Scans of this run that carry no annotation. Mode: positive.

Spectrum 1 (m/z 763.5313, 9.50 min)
227.204=0.8 228.208=1.1 405.259=0.7 599.466=0.7 625.421=0.6 643.428=0.5 761.493=0.8 761.579=0.7 763.533=100.0

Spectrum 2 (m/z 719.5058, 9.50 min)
264.272=2.2 581.453=0.5 719.506=100.0

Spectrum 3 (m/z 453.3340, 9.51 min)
187.038=100.0 188.042=12.0 205.046=3.3 450.292=27.3 451.294=5.3 453.335=14.4

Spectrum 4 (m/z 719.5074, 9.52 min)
264.270=0.8 719.507=100.0

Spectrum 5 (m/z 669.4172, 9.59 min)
159.117=1.5 225.169=1.3 227.202=27.4 228.201=1.9 245.227=1.4 277.219=2.7 339.265=1.6 357.280=3.6 414.308=2.0 641.450=4.0 642.442=1.1 666.432=1.3 666.497=1.1 666.953=1.3 667.395=1.1 667.465=2.4 669.419=100.0

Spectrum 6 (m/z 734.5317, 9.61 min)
195.140=2.7 229.160=2.8 309.260=2.5 321.262=2.8 337.252=4.0 339.268=6.0 355.263=4.1 357.281=11.5 358.283=4.4 359.294=5.0 412.288=3.6 413.290=2.2 414.299=12.3 415.302=4.1 436.285=11.8 437.285=3.1 716.520=21.3 717.525=9.2 731.545=9.2 732.519=69.5 734.531=100.0

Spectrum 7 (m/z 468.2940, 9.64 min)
109.106=2.1 137.131=2.4 181.032=2.3 208.045=68.9 209.052=10.5 210.044=2.7 220.047=3.7 234.061=7.2 235.066=3.3 248.075=7.3 249.079=3.4 263.098=2.8 264.110=2.5 332.170=3.7 400.233=10.0 401.233=2.9 466.538=2.3 468.294=100.0

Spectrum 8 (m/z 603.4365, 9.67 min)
116.994=4.0 131.010=4.1 159.044=3.8 174.063=4.2 267.137=28.5 268.136=5.1 321.242=5.7 323.195=3.3 324.205=99.9 325.208=26.1 356.195=6.0 583.474=3.8 587.501=4.1 600.462=8.9 601.419=33.5 601.477=29.4 603.436=100.0

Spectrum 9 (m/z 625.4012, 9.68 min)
477.992=4.5 540.007=13.4 558.018=3.5 622.029=100.0 623.031=26.4 625.394=16.4

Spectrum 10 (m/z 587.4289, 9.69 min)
284.297=0.6 475.298=1.1 548.541=1.2 558.014=0.6 585.444=0.6 587.429=100.0

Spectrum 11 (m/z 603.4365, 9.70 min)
116.994=4.0 174.062=4.4 253.116=3.6 267.135=39.5 268.139=5.4 321.242=7.4 324.204=96.0 325.209=19.4 356.190=4.7 557.502=5.1 600.466=7.9 601.421=37.8 601.477=26.6 603.435=100.0

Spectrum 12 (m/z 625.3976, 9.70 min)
393.970=3.4 475.995=3.4 477.988=4.1 540.007=12.2 558.016=3.6 622.029=100.0 623.032=22.5 625.396=16.3

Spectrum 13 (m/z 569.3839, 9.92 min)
109.101=2.9 271.250=2.9 282.280=11.2 283.281=5.1 310.319=6.9 311.311=4.7 566.335=3.8 567.483=4.2 569.387=100.0

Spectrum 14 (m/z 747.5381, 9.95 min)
625.415=1.6 627.434=3.2 744.517=1.7 745.576=4.6 747.539=100.0

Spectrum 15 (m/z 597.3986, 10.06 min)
283.264=5.8 321.243=4.7 595.515=7.9 597.398=100.0

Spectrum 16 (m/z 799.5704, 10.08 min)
269.248=9.9 270.255=1.9 278.225=0.9 307.265=0.8 308.268=1.3 659.531=0.8 738.508=0.9 795.578=0.8 796.463=0.8 796.596=0.8 797.562=1.0 797.623=0.9 799.569=100.0

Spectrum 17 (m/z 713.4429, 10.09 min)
149.136=1.3 255.215=2.1 309.257=3.6 337.252=1.6 355.261=3.9 357.276=2.1 412.288=2.8 431.301=1.5 497.279=8.9 498.288=3.2 627.433=2.6 655.491=2.4 681.513=3.4 692.526=2.1 693.520=1.4 710.193=1.5 710.537=12.4 711.540=6.6 713.446=100.0

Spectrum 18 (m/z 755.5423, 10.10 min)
165.095=0.8 255.213=0.6 269.249=4.1 307.265=0.6 694.578=0.5 695.515=0.5 696.588=1.2 697.481=0.7 699.491=1.2 700.489=0.6 752.528=0.5 753.550=0.5 753.591=0.6 755.543=100.0

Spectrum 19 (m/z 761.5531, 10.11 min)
476.285=0.9 625.412=0.8 627.436=1.2 693.403=0.7 695.412=0.7 699.495=0.8 700.492=1.7 702.513=1.1 717.497=0.8 723.494=1.4 757.460=1.3 757.543=2.3 758.475=20.8 758.542=8.8 759.477=5.6 759.534=4.3 761.554=100.0

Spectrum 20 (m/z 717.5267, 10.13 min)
339.262=0.5 414.304=1.1 415.306=0.6 497.285=1.6 498.285=1.0 625.422=0.5 679.473=0.7 681.512=1.7 682.503=0.6 713.447=0.9 714.448=12.9 715.449=4.6 715.526=1.1 717.528=100.0

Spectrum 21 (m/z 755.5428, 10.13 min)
165.092=0.9 233.193=1.2 269.250=14.1 270.248=2.3 475.314=0.8 625.420=1.0 694.578=0.9 696.594=1.9 697.476=1.0 697.568=0.9 698.483=0.8 699.496=3.4 700.504=1.2 717.505=2.3 718.517=1.0 719.518=0.8 752.534=1.1 753.500=1.3 753.557=0.9 755.542=100.0

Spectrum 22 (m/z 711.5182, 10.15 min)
215.178=0.8 269.248=3.0 414.304=0.9 454.296=1.0 709.148=0.6 711.518=100.0

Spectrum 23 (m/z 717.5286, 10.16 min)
147.120=0.8 187.151=1.0 215.183=2.0 237.082=0.9 321.255=0.8 339.273=1.6 341.286=1.0 355.271=1.1 414.297=6.1 415.305=3.1 416.311=1.2 598.448=0.8 657.506=1.8 679.488=1.8 680.501=0.8 681.506=3.1 682.510=1.0 683.518=2.0 684.526=1.0 713.442=1.5 713.520=1.2 714.449=25.0 714.526=6.1 715.452=8.7 715.534=2.1 717.528=100.0

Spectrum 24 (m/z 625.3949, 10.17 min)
393.972=3.1 477.990=5.4 540.006=12.2 558.018=4.1 622.029=100.0 623.033=26.4 625.393=33.6

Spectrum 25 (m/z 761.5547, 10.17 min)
270.253=1.7 476.277=2.7 477.280=1.3 598.444=1.1 603.434=0.9 625.413=1.3 699.493=1.6 700.503=1.5 717.497=1.6 723.495=1.3 724.497=1.1 757.462=2.8 758.481=17.4 758.526=22.3 759.369=0.8 759.531=16.1 761.553=100.0

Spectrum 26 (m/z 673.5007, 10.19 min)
161.133=0.6 175.150=0.7 201.166=1.0 215.179=1.3 321.261=0.8 339.266=1.5 414.298=2.4 415.308=2.0 669.424=0.8 670.422=18.9 670.505=1.2 671.423=3.7 671.497=1.4 671.946=0.6 673.501=100.0

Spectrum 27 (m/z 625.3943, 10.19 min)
477.990=4.0 540.006=13.1 558.016=4.1 622.029=100.0 623.033=24.5 625.394=31.2

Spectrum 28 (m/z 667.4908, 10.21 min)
163.148=0.5 269.249=1.1 339.281=0.5 414.302=1.7 555.361=0.5 598.438=0.9 629.449=0.7 664.601=2.8 665.488=0.6 665.608=1.1 667.490=100.0

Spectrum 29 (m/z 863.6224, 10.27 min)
283.267=1.3 284.267=1.3 863.622=100.0

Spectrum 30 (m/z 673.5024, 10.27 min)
339.265=1.1 414.304=1.0 629.374=4.0 630.374=3.1 648.445=1.1 669.428=2.0 670.423=32.4 671.425=9.7 671.500=2.0 673.501=100.0

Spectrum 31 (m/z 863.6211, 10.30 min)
283.263=1.6 284.267=1.7 309.280=0.5 860.665=0.9 861.612=0.7 863.622=100.0

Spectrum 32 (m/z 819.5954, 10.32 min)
283.263=1.0 284.265=1.3 819.595=100.0

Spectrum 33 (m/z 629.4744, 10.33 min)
355.072=2.1 405.260=1.2 549.480=1.2 625.396=1.0 626.396=33.6 627.402=12.0 629.475=100.0

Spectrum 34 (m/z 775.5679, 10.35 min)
283.263=0.6 775.569=100.0

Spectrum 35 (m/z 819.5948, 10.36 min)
162.908=0.8 283.266=0.8 309.282=0.8 677.518=1.1 678.512=0.8 681.536=0.6 699.494=1.7 700.501=0.9 758.457=0.7 758.535=0.6 817.485=0.7 817.597=1.3 817.653=0.7 819.595=100.0

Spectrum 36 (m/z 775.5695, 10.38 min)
283.268=0.7 772.577=0.7 773.598=0.8 775.569=100.0

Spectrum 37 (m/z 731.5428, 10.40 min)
699.494=0.8 731.544=100.0

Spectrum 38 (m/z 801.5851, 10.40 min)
309.278=0.9 310.285=0.6 683.519=0.5 740.514=0.9 801.585=100.0

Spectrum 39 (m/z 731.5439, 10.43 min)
419.254=0.6 699.494=0.8 729.590=0.7 731.543=100.0

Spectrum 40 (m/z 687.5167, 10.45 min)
687.517=100.0

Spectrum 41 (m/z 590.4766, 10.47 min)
331.262=2.1 348.255=5.5 349.251=1.9 533.458=1.9 587.552=16.8 588.459=2.4 588.555=9.5 590.474=100.0

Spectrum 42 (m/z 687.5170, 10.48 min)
684.527=0.9 685.557=0.9 687.517=100.0

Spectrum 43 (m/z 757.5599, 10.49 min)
339.167=0.6 419.255=0.5 677.523=0.6 699.498=4.4 700.498=3.1 701.501=0.8 754.569=0.6 757.558=100.0

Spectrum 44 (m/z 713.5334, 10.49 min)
309.257=0.7 355.264=0.5 673.480=1.8 674.482=2.1 675.487=0.5 713.533=100.0

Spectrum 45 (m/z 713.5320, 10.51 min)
309.257=0.6 337.255=0.5 673.486=0.9 674.480=1.0 675.483=1.0 713.533=100.0

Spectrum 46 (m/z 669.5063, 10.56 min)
669.418=25.1 669.507=100.0

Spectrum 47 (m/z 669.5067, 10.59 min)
669.262=0.5 669.305=0.7 669.419=38.7 669.507=100.0

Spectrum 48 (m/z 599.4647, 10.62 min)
487.337=0.6 488.342=0.5 597.463=0.8 597.508=1.6 599.464=100.0

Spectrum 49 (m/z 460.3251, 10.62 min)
194.028=13.3 195.035=8.5 196.033=1.0 460.325=100.0

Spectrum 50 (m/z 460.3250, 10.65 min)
194.028=18.2 195.035=11.2 196.035=1.5 460.325=100.0

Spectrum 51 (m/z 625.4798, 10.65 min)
393.971=3.5 475.995=3.9 477.989=6.7 540.007=14.1 541.008=3.7 558.015=5.0 622.030=97.8 623.032=21.9 625.481=100.0

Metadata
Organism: Homo sapiens
Mass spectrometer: maXis
Preparation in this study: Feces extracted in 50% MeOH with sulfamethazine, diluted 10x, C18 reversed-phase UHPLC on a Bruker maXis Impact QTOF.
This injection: extract: 50% methanol; material: feces; treatment: with buffer; clinical group: HIV infection with opioid and methamphetamine addiction; method: C18 RP-UHPLC, Bruker maXis Impact
Dataset: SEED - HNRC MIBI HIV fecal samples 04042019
